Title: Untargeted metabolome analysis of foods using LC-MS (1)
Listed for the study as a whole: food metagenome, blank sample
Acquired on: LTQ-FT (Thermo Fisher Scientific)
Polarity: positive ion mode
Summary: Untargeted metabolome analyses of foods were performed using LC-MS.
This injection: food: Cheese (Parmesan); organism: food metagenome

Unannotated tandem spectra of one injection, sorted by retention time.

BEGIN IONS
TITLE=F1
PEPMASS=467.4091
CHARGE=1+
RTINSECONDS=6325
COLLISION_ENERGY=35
136.951 19
138.164 6
152.018 6
154.985 100
155.946 20
164.861 4
166.097 7
183.076 36
184.006 15
194.072 10
211.083 39
212.073 9
221.219 9
239.096 72
377.940 17
379.108 5
387.928 7
408.910 51
409.906 5
422.126 4
425.301 5
426.768 33
428.257 4
431.486 7
432.384 8
438.848 11
439.724 5
443.434 7
447.546 6
448.242 8
449.453 10
450.227 15
452.456 5
453.729 4
456.166 11
460.190 21
END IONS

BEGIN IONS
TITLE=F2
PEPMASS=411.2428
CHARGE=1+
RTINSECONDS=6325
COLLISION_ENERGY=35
310.224 8
312.205 17
352.158 8
353.155 7
370.061 100
387.984 6
END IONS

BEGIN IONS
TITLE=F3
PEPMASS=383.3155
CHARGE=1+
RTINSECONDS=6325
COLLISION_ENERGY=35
123.021 6
125.003 4
136.995 7
154.941 6
165.038 6
239.058 58
240.086 3
268.319 3
284.076 17
301.346 7
324.083 3
324.854 7
337.224 7
338.847 6
342.140 100
342.903 10
359.960 12
362.446 8
363.168 9
365.101 14
369.413 4
373.906 5
377.741 5
END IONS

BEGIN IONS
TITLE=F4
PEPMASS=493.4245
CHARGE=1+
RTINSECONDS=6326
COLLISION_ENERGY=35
148.930 3
155.014 8
175.047 7
183.048 6
191.186 8
198.978 4
229.079 19
257.305 10
335.405 4
363.849 9
372.233 7
392.847 4
403.688 4
405.197 4
409.038 4
422.851 5
423.710 8
432.817 13
436.018 4
448.983 4
451.976 100
452.953 7
464.714 6
466.651 5
470.171 22
475.394 59
476.060 20
479.308 6
480.754 12
484.095 13
END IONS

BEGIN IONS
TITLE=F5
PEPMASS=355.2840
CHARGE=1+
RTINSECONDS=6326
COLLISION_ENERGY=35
123.002 16
137.074 5
151.190 7
155.059 4
165.045 3
211.043 100
296.180 7
310.950 4
312.992 9
314.038 45
319.918 17
331.901 6
337.205 7
339.859 8
340.882 16
350.920 13
END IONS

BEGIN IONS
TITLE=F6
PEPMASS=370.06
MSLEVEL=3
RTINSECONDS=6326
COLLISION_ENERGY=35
310.142 37
312.094 100
354.864 18
END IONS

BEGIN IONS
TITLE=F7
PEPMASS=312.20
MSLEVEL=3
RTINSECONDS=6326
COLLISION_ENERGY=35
170.027 6
196.286 4
197.754 6
200.108 15
210.067 6
211.500 7
212.119 4
214.097 3
223.835 3
225.998 45
227.972 18
238.005 15
240.245 15
251.973 16
254.151 28
256.309 4
268.115 26
270.128 11
282.296 9
293.116 6
296.207 100
304.116 7
END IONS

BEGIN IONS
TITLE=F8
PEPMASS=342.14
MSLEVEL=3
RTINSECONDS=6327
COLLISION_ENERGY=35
212.104 9
226.122 26
239.978 61
254.170 53
268.001 6
282.185 44
284.286 69
300.909 5
310.243 100
313.218 5
313.969 13
324.226 4
326.969 12
END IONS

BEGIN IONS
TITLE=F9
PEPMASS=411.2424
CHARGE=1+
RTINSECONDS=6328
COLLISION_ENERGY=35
310.172 5
312.158 19
352.270 7
353.217 7
370.116 100
END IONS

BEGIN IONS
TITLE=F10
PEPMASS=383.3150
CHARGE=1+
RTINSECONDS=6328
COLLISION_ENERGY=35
123.065 10
124.963 11
127.160 5
136.952 6
151.109 13
165.075 11
210.984 3
239.131 61
284.219 4
309.185 4
310.287 3
320.753 4
323.124 3
324.756 8
337.330 5
342.102 100
343.071 4
359.912 21
362.315 6
363.066 4
369.757 5
372.321 3
373.225 3
END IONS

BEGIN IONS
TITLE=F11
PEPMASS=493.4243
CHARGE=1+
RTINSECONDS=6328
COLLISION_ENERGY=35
155.123 26
183.225 8
211.251 20
219.168 12
229.228 36
237.270 56
247.098 47
267.297 9
308.112 11
363.940 14
430.798 18
435.807 30
448.951 13
451.895 100
452.833 22
472.254 71
475.047 31
476.034 6
484.426 32
END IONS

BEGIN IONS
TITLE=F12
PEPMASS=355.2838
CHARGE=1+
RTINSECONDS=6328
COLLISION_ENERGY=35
108.017 10
109.029 33
123.144 38
183.107 36
211.084 100
212.021 5
267.008 10
293.845 20
299.064 6
310.958 32
312.056 7
334.304 74
336.849 13
340.194 4
343.061 5
349.891 18
END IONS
